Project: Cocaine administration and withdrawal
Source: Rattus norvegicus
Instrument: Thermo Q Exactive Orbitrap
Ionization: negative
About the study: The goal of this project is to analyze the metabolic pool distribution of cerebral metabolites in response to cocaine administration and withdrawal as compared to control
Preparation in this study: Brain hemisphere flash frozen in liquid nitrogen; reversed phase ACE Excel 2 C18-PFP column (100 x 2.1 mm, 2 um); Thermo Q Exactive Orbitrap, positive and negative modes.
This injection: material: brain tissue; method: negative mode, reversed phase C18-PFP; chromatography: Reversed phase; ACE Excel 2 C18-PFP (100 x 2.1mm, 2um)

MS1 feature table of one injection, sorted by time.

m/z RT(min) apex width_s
526.1 5.48 2.7e4 2
718.8 5.49 4.5e4 2
685.1 5.49 3.8e4 4
675.7 5.49 3.3e4 2
524.7 5.49 2.6e4 3
667.7 5.49 2.3e4 3
651.9 5.49 2.3e4 3
673.1 5.49 2.0e4 2
249.3 5.50 5.2e4 1
775.4 5.50 4.1e4 3
241.4 5.50 2.9e4 2
425.2 5.50 2.3e4 4
881.2 5.50 1.9e4 3
508.5 5.50 1.5e4 3
711.1 5.50 1.1e4 4
173.0 5.50 8.7e3 2
856.1 5.51 4.5e4 6
737.4 5.51 3.5e4 3
324.5 5.51 1.8e4 2
859.5 5.51 1.4e4 2
918.8 5.51 1.4e4 3
505.3 5.51 1.0e4 3
793.3 5.51 8.0e3 2
869.2 5.51 4.0e4 4
626.8 5.51 3.2e4 3
653.0 5.51 3.0e4 3
647.6 5.51 3.0e4 2
988.4 5.51 2.3e4 1
518.6 5.51 2.0e4 4
395.4 5.51 1.9e4 2
884.5 5.51 1.6e4 2
861.0 5.51 1.5e4 2
582.0 5.51 1.5e4 2
657.2 5.51 1.4e4 3
101.0 5.51 8.8e3 4
487.6 5.51 8.3e3 4
715.0 5.52 3.9e4 2
591.5 5.52 3.6e4 3
973.6 5.52 3.5e4 1
525.2 5.52 3.5e4 3
412.3 5.52 3.1e4 1
646.7 5.52 3.0e4 4
213.2 5.52 3.0e4 1
699.5 5.52 2.9e4 1
806.1 5.52 2.8e4 2
683.2 5.52 2.8e4 2
534.1 5.52 2.5e4 3
391.2 5.52 2.2e4 2
950.8 5.52 2.1e4 2
275.1 5.52 2.0e4 3
608.6 5.52 1.6e4 3
439.5 5.52 1.5e4 2
157.2 5.52 1.4e4 6
623.1 5.52 1.4e4 2
788.4 5.52 7.2e3 3
273.3 5.52 7.0e3 3
381.4 5.52 5.2e4 3
617.0 5.52 4.6e4 4
927.3 5.52 3.8e4 3
874.0 5.52 3.7e4 1
681.2 5.52 3.1e4 5
481.4 5.52 2.9e4 2
818.7 5.52 2.3e4 3
671.3 5.52 2.3e4 1
639.0 5.52 2.2e4 4
703.3 5.52 2.0e4 3
889.1 5.52 1.9e4 4
221.1 5.52 1.8e4 1
687.7 5.52 1.5e4 3
387.1 5.52 1.3e4 4
243.3 5.52 1.2e4 4
443.8 5.52 6.3e3 3
352.6 5.53 5.3e4 3
237.3 5.53 5.1e4 2
353.2 5.53 4.6e4 3
349.4 5.53 4.0e4 1
354.3 5.53 3.7e4 2
658.8 5.53 2.6e4 3
810.1 5.53 1.7e4 1
929.1 5.53 1.5e4 2
862.0 5.53 1.4e4 4
543.1 5.53 1.3e4 3
593.7 5.53 1.1e4 3
628.6 5.53 8.9e3 3
848.2 5.53 8.3e3 3
491.5 5.53 7.3e3 2
489.4 5.53 6.2e3 3
980.1 5.53 5.8e3 2
785.0 5.54 3.9e4 1
314.6 5.54 3.3e4 1
372.2 5.54 3.2e4 2
844.3 5.54 3.1e4 2
863.8 5.54 3.1e4 3
893.3 5.54 2.8e4 2
781.2 5.54 2.3e4 5
459.5 5.54 1.6e4 2
735.2 5.54 1.2e4 2
894.7 5.54 9.6e3 1
947.7 5.54 9.1e3 3
898.4 5.54 4.4e4 2
921.5 5.54 4.2e4 2
833.6 5.54 3.6e4 4
888.0 5.54 3.2e4 3
227.3 5.54 3.1e4 5
846.6 5.54 3.1e4 2
805.2 5.54 3.0e4 2
438.3 5.54 2.3e4 2
688.7 5.54 1.3e4 2
327.5 5.54 1.3e4 2
533.0 5.54 1.2e4 3
866.1 5.54 1.1e4 3
382.0 5.55 3.8e4 2
524.4 5.55 3.3e4 2
448.4 5.55 3.2e4 2
915.6 5.55 2.3e4 4
891.1 5.55 2.3e4 3
997.5 5.55 2.1e4 3
342.1 5.55 1.5e4 2
399.4 5.55 1.5e4 8
808.3 5.55 1.4e4 3
313.3 5.55 1.3e4 4
875.7 5.55 1.3e4 3
738.5 5.55 1.2e4 3
408.3 5.55 1.0e4 3
703.0 5.55 1.0e4 1
390.4 5.55 9.9e3 4
945.5 5.55 7.4e3 2
885.9 5.55 5.9e3 2
398.4 5.55 2.8e4 3
747.7 5.55 2.7e4 3
171.1 5.55 2.6e4 2
756.7 5.55 1.7e4 2
409.4 5.55 1.5e4 4
607.2 5.55 1.5e4 1
768.4 5.55 9.5e3 5
633.5 5.56 4.2e4 2
464.4 5.56 3.0e4 4
751.5 5.56 1.9e4 2
854.2 5.56 1.9e4 3
658.4 5.56 1.8e4 1
804.0 5.56 1.6e4 2
840.4 5.56 1.5e4 3
618.8 5.56 1.4e4 4
394.6 5.57 4.7e4 3
810.3 5.57 2.0e4 2
585.4 5.57 2.0e4 3
371.3 5.57 2.0e4 1
696.5 5.57 1.1e4 1
137.0 5.57 1.1e4 3
243.2 5.57 9.3e3 2
363.2 5.57 5.1e4 1
460.7 5.57 4.6e4 2
560.3 5.57 4.4e4 3
664.4 5.57 4.1e4 3
818.0 5.57 3.7e4 3
937.3 5.57 3.5e4 1
417.4 5.57 2.7e4 2
632.6 5.57 2.7e4 4
641.1 5.57 2.2e4 2
121.0 5.57 2.2e4 2
912.4 5.57 2.1e4 1
955.8 5.57 2.1e4 2
341.3 5.57 1.8e4 4
455.4 5.57 1.7e4 8
940.3 5.57 1.6e4 3
482.4 5.57 1.5e4 3
584.8 5.57 1.4e4 3
305.2 5.58 4.9e4 2
402.4 5.58 4.9e4 1
651.3 5.58 4.5e4 3
652.4 5.58 3.9e4 2
471.4 5.58 2.9e4 4
643.2 5.58 2.4e4 1
418.6 5.58 2.1e4 1
791.5 5.58 2.1e4 5
433.3 5.58 2.0e4 2
965.2 5.58 1.7e4 2
807.1 5.58 1.6e4 4
338.3 5.58 1.4e4 3
621.9 5.58 1.1e4 3
624.8 5.59 5.2e4 3
574.3 5.59 2.1e4 4
544.2 5.59 1.0e4 3
671.0 5.59 9.8e3 3
539.3 5.59 5.1e4 2
514.5 5.59 4.4e4 1
859.5 5.59 3.2e4 4
199.2 5.59 2.6e4 3
743.0 5.59 2.6e4 4
774.5 5.59 2.0e4 5
165.0 5.59 1.5e4 4
228.5 5.59 1.4e4 5
135.0 5.59 9.4e3 3
576.1 5.60 4.9e4 1
880.7 5.60 3.9e4 4
827.6 5.60 3.6e4 3
792.4 5.60 3.3e4 3
376.3 5.60 1.1e4 4
249.3 5.61 5.4e4 4
582.9 5.61 4.4e4 2
